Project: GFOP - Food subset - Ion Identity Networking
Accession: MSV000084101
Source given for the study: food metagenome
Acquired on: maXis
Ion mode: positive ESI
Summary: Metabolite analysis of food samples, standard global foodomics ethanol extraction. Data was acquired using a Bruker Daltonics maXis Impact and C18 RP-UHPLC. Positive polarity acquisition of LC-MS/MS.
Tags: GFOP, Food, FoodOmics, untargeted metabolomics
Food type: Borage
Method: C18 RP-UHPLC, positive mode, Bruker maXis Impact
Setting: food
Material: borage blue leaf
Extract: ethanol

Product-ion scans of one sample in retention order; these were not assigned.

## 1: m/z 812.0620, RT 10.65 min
strong (>30%): 417.2485 475.2902 687.6260 791.5257

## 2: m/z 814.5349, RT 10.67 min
strong (>30%): 814.5331
medium (5-30%): 687.6280
weak (<5%): 87.0450 475.2838 688.6385 791.5277

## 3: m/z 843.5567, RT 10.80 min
strong (>30%): 843.5549
weak (<5%): 200.1217 417.2397 475.3013 591.3739 649.4133 707.4545 765.4983 820.5651 823.5455 824.5446 841.0766 841.5832

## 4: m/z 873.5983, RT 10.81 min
strong (>30%): 873.5993
weak (<5%): 186.1239

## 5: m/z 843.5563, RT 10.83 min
strong (>30%): 843.5546
medium (5-30%): 775.5347
weak (<5%): 87.0443 157.1221 200.1229 203.1255 262.2516 280.2614 335.2549 533.3241 591.3721 614.4936 649.4304 660.5975 661.6021 678.6024 679.6022 707.4650 765.4935 776.5446 820.5486 824.5488 840.5109 841.0712

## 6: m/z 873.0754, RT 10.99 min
strong (>30%): 873.0762
weak (<5%): 101.0981 417.2493 475.2790 533.3256 534.3472 591.3591 649.4099 707.4479 765.5009 871.4574

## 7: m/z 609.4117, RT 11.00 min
strong (>30%): 609.4138
medium (5-30%): 282.3180 299.3039 607.5336

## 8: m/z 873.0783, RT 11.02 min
strong (>30%): 873.0773
weak (<5%): 99.0809 287.1849 417.2437 533.3237 591.3720 801.5562

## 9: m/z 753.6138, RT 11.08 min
strong (>30%): 753.6156
medium (5-30%): 148.9966 751.5356 751.5889
weak (<5%): 627.5258 751.4606

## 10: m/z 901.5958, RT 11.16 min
strong (>30%): 901.5969
weak (<5%): 475.2900 533.3314 534.3318 591.3732 592.3697 649.4221 707.4446 765.4960 823.5599 899.1320 899.6261

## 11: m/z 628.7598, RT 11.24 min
strong (>30%): 628.7573
weak (<5%): 389.2550 621.4270 625.3853

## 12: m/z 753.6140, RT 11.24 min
strong (>30%): 751.6006 753.6137
medium (5-30%): 148.9992 627.5304

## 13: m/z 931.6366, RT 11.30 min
strong (>30%): 931.6258
weak (<5%): 533.3260 649.4139 651.2090 707.4454 765.4928 766.5040 907.6128

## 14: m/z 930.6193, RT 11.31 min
strong (>30%): 930.6179
weak (<5%): 87.0451 475.2898 533.3317 591.3641 650.4191 707.4648 765.4997 823.5352 928.6421

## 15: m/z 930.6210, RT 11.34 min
strong (>30%): 930.6191
weak (<5%): 87.0461 157.1205 200.1218 229.1396 475.3050 533.3345 591.3732 649.4128 707.4523 708.4761 765.4995 864.6581 865.6469 881.5970 882.5816 928.6420

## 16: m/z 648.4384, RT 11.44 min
strong (>30%): 337.1042 648.4418
medium (5-30%): 338.1135 563.3859

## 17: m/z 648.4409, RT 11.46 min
strong (>30%): 648.4395
medium (5-30%): 337.1034 338.1157
weak (<5%): 632.4121

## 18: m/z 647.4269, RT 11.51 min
strong (>30%): 337.1044 647.4254
medium (5-30%): 447.2944 632.0866
weak (<5%): 389.2584 632.7501

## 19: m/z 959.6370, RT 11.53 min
strong (>30%): 959.6403
weak (<5%): 591.3713 707.4628 765.4921 881.5773 957.1577

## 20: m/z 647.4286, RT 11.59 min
strong (>30%): 337.1052 647.4241
medium (5-30%): 338.1041 632.0821

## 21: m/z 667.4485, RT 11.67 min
strong (>30%): 667.4462
medium (5-30%): 651.7683
weak (<5%): 311.2989 423.2650

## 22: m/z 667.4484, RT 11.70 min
strong (>30%): 667.4439
weak (<5%): 651.4182 651.7661 665.5240

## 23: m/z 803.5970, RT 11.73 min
strong (>30%): 803.5929
medium (5-30%): 800.4921
weak (<5%): 669.5669 670.5652 801.4747 801.5567

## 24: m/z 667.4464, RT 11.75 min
strong (>30%): 667.4495
weak (<5%): 394.2408 409.2687 447.3011 467.3110 505.3141 651.4373 651.7647 652.1015 664.5042 665.5374

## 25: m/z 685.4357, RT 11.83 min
strong (>30%): 685.4360
weak (<5%): 685.2413

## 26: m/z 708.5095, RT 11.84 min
strong (>30%): 495.2661 551.3287 552.3314 607.3904 608.3943 663.4535 664.4534
medium (5-30%): 439.2011 496.2704 497.2726 551.2503 553.3427 609.3926 665.4472 687.4784 708.5030
weak (<5%): 291.2323

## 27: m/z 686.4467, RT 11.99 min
strong (>30%): 686.4495
weak (<5%): 394.2488 417.2564 452.2843 559.5186 652.7957 670.7780 671.0948

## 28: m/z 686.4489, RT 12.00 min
strong (>30%): 686.4478
weak (<5%): 417.2461 481.3043 533.3318 559.5186 670.7810 671.1193 671.4432

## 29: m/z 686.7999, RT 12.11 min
strong (>30%): 686.7991
weak (<5%): 409.2675 447.2981 670.7830

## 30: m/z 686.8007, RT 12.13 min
strong (>30%): 686.8008
weak (<5%): 554.8732

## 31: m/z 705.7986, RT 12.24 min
strong (>30%): 705.7985
medium (5-30%): 690.1358
weak (<5%): 690.4628

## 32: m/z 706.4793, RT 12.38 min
strong (>30%): 706.4832
medium (5-30%): 365.1364 409.2756

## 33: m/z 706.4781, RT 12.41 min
strong (>30%): 706.4849
weak (<5%): 365.1307 438.2879

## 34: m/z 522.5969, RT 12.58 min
strong (>30%): 522.5968
weak (<5%): 521.3107

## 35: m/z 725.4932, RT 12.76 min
strong (>30%): 725.4990
medium (5-30%): 148.9977 577.5204 597.4825 599.5106 685.4304 722.4994 723.4944 723.5938

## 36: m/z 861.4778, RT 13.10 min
strong (>30%): 861.4763
medium (5-30%): 583.2533 605.2371 859.4630
weak (<5%): 270.9850 329.0254 375.2427 584.2506 585.2695 601.2695 603.2198 606.2339 637.4781 638.4775 639.4956 640.4757 640.5049

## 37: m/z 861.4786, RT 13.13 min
strong (>30%): 861.4767
medium (5-30%): 583.2504 605.2425 859.4619
weak (<5%): 226.9480 270.9940 301.2099 323.1957 584.2567 585.2520 601.2736 603.2256 606.2412 607.2439 635.4679 636.4727 637.4816 638.4824 639.4948 640.5056 858.6288 859.2985

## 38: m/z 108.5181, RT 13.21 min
strong (>30%): 57.9373 90.9481 97.0105 99.9466 101.9481 102.9577 106.0138
medium (5-30%): 72.9382 74.9421 87.0042 88.0040 96.0096 100.9449

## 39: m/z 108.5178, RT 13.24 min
strong (>30%): 57.9368 90.9480 97.0109 99.9481 101.9489
medium (5-30%): 72.9368 87.0011 100.9443 106.0131
